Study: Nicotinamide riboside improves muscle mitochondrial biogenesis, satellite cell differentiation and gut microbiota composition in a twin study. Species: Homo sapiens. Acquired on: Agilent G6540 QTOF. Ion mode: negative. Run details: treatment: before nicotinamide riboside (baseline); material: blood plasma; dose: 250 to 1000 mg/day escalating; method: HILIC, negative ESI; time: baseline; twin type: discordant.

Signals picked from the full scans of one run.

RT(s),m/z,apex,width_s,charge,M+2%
7,388.999,1.4e3,12,-,-
8,384.994,1.6e3,9,-,-
8,307.000,1.3e3,4,-,-
10,563.005,1.3e3,9,-,-
11,391.000,1.7e3,12,-,-
12,244.990,1.6e3,7,-,-
14,555.004,1.7e3,9,-,-
15,528.993,1.5e3,6,-,-
16,372.999,1.4e3,5,-,-
19,526.995,1.5e3,14,-,-
20,350.994,1.5e3,15,-,-
20,519.000,1.5e3,15,-,-
22,490.991,1.5e3,7,-,-
24,1205.236,2.0e3,2,-,-
24,1141.225,1.7e3,2,-,-
25,1213.251,5.0e4,3,1,8
25,1277.262,4.1e4,3,1,-
25,1341.276,3.5e4,3,1,9
25,1405.287,3.0e4,2,1,9
25,1469.300,2.3e4,2,1,13
25,1533.312,1.9e4,2,1,17
25,1597.325,1.4e4,2,1,15
25,1281.238,4.2e3,2,-,-
25,1255.266,4.2e3,2,-,-
25,1319.276,4.0e3,2,-,-
25,1345.248,3.6e3,2,-,-
25,1113.254,3.6e3,2,-,-
25,1383.291,2.8e3,2,-,-
25,1447.303,2.4e3,2,-,-
25,765.166,2.1e5,2,1,4
25,701.154,2.1e5,2,1,3
25,829.178,1.8e5,2,1,-
25,893.190,1.6e5,2,1,-
25,637.142,1.5e5,2,1,-
25,957.202,1.2e5,2,1,6
25,1021.214,8.7e4,2,1,7
25,1085.227,6.8e4,2,1,7
25,1149.239,5.8e4,2,1,8
25,807.178,1.5e4,2,1,-
25,871.190,1.4e4,2,-,-
25,935.203,1.2e4,2,-,-
25,729.184,8.2e3,2,-,-
25,999.215,8.2e3,2,-,-
25,857.207,7.7e3,2,-,-
25,793.195,7.7e3,2,-,-
25,1063.227,7.3e3,2,-,-
25,665.169,7.2e3,2,-,-
25,763.149,7.2e3,2,-,-
25,827.162,7.0e3,2,-,-
25,921.219,6.2e3,2,-,-
25,891.173,6.2e3,2,-,-
25,1127.239,6.0e3,2,-,-
25,955.188,5.3e3,2,-,-
25,1191.250,5.0e3,2,1,-
25,985.231,4.5e3,2,-,-
25,1049.242,4.4e3,2,-,-
25,1019.198,4.3e3,2,-,-
25,1083.209,4.2e3,2,-,-
25,1147.223,3.5e3,2,-,-
26,573.129,6.5e4,2,1,-
26,679.152,1.8e4,2,-,-
26,743.166,1.6e4,2,-,-
26,615.140,1.6e4,2,-,-
26,551.127,1.0e4,2,-,-
26,509.116,1.0e4,2,-,-
26,569.133,3.8e3,2,-,-
26,635.124,3.6e3,2,-,-
26,487.115,3.0e3,2,-,-
27,583.256,6.2e4,2,1,8
27,557.456,4.8e4,2,-,-
27,575.467,2.5e4,2,-,-
27,573.451,1.9e4,2,-,-
27,316.993,1.9e3,5,-,-
27,274.995,1.9e3,8,-,-
27,581.002,1.7e3,12,-,-
27,619.001,1.7e3,35,-,-
27,448.996,1.6e3,10,-,-
27,497.002,1.6e3,7,-,-
27,587.003,1.6e3,39,-,-
27,378.998,1.6e3,4,-,-
27,617.002,1.5e3,24,-,-
27,334.994,1.5e3,9,-,-
27,354.993,1.5e3,10,-,-
27,662.999,1.5e3,17,-,-
27,521.001,1.4e3,13,-,-
27,699.002,1.4e3,22,-,-
27,595.493,4.7e4,2,1,-
27,593.477,4.0e4,2,1,-
27,308.998,3.2e3,9,-,-
27,194.989,3.0e3,7,-,-
27,384.996,2.7e3,4,-,-
27,259.000,2.5e3,10,-,-
27,226.995,2.4e3,11,-,-
27,294.986,2.3e3,10,-,-
27,366.999,2.1e3,4,-,-
27,418.994,2.0e3,10,-,-
27,562.997,1.9e3,9,-,-
27,293.176,1.8e3,4,-,-
27,637.004,1.8e3,13,-,-
27,380.996,1.8e3,26,-,-
27,398.998,1.7e3,11,-,-
27,516.998,1.7e3,20,-,-
27,511.000,1.7e3,12,-,-
27,402.995,1.6e3,20,-,-
27,499.000,1.6e3,23,-,-
27,284.997,1.6e3,5,-,-
27,302.993,1.6e3,12,-,-
27,324.992,1.6e3,21,-,-
27,192.991,1.6e3,7,-,-
27,622.998,1.5e3,34,-,-
27,494.996,1.5e3,7,-,-
27,649.000,1.5e3,50,-,-
27,479.000,1.5e3,6,-,-
27,585.000,1.5e3,32,-,-
27,520.991,1.5e3,6,-,-
27,609.000,1.4e3,20,-,-
27,364.997,1.4e3,11,-,-
27,272.994,1.4e3,7,-,-
27,346.995,1.4e3,24,-,-
27,659.006,1.4e3,7,-,-
27,638.997,1.4e3,12,-,-
27,684.999,1.4e3,17,-,-
27,673.001,1.4e3,34,-,-
27,404.999,1.3e3,13,-,-
28,490.995,2.4e3,9,-,-
28,341.000,2.3e3,9,-,-
28,400.998,2.2e3,8,-,-
28,391.000,2.2e3,6,-,-
28,566.998,2.1e3,9,-,-
28,430.998,2.0e3,9,-,-
28,368.993,2.0e3,15,-,-
28,318.991,1.9e3,8,-,-
28,551.002,1.8e3,7,-,-
28,595.000,1.8e3,15,-,-
28,444.994,1.8e3,16,-,-
28,513.000,1.7e3,15,-,-
28,450.993,1.7e3,20,-,-
28,332.999,1.7e3,10,-,-
28,605.002,1.7e3,13,-,-
28,518.997,1.7e3,18,-,-
28,394.991,1.7e3,14,-,-
28,613.004,1.7e3,5,-,-
28,474.995,1.7e3,14,-,-
28,262.992,1.7e3,6,-,-
28,466.998,1.6e3,28,-,-
28,373.000,1.6e3,6,-,-
28,561.003,1.6e3,8,-,-
28,286.991,1.6e3,7,-,-
28,455.000,1.6e3,17,-,-
28,442.995,1.6e3,16,-,-
28,180.990,1.6e3,9,-,-
28,371.001,1.6e3,3,-,-
28,291.001,1.6e3,7,-,-
28,306.998,1.6e3,7,-,-
28,386.994,1.5e3,12,-,-
28,747.002,1.5e3,10,-,-
28,707.003,1.5e3,12,-,-
28,452.997,1.5e3,13,-,-
28,396.997,1.5e3,3,-,-
28,679.007,1.5e3,3,-,-
28,544.998,1.5e3,9,-,-
28,288.999,1.5e3,5,-,-
28,703.006,1.5e3,11,-,-
28,620.998,1.5e3,17,-,-
28,641.000,1.4e3,11,-,-
28,591.000,1.4e3,32,-,-
28,304.992,1.4e3,5,-,-
28,631.003,1.4e3,28,-,-
28,597.002,1.4e3,20,-,-
28,625.003,1.4e3,24,-,-
28,254.991,1.4e3,5,-,-
28,652.999,1.4e3,34,-,-
28,787.003,1.4e3,20,-,-
28,538.996,1.3e3,36,-,-
28,320.997,1.3e3,8,-,-
28,362.996,1.3e3,8,-,-
28,749.005,1.3e3,6,-,-
28,570.999,1.3e3,21,-,-
28,525.000,1.3e3,14,-,-
28,244.988,2.4e3,16,-,-
28,230.988,1.9e3,10,-,-
28,480.998,1.8e3,12,-,-
28,534.997,1.6e3,11,-,-
28,577.003,1.6e3,8,-,-
28,464.995,1.6e3,8,-,-
28,348.994,1.6e3,28,-,-
28,653.007,1.5e3,4,-,-
28,735.005,1.5e3,17,-,-
28,412.991,1.5e3,10,-,-
28,655.001,1.4e3,41,-,-
28,339.002,1.4e3,4,-,-
28,769.008,1.4e3,16,-,-
28,486.997,1.4e3,29,-,-
28,737.002,1.4e3,12,-,-
28,424.990,1.3e3,13,-,-
28,801.010,1.3e3,23,-,-
29,292.990,1.7e3,23,-,-
29,555.001,1.6e3,18,-,-
29,470.996,1.5e3,46,-,-
29,280.989,1.5e3,7,-,-
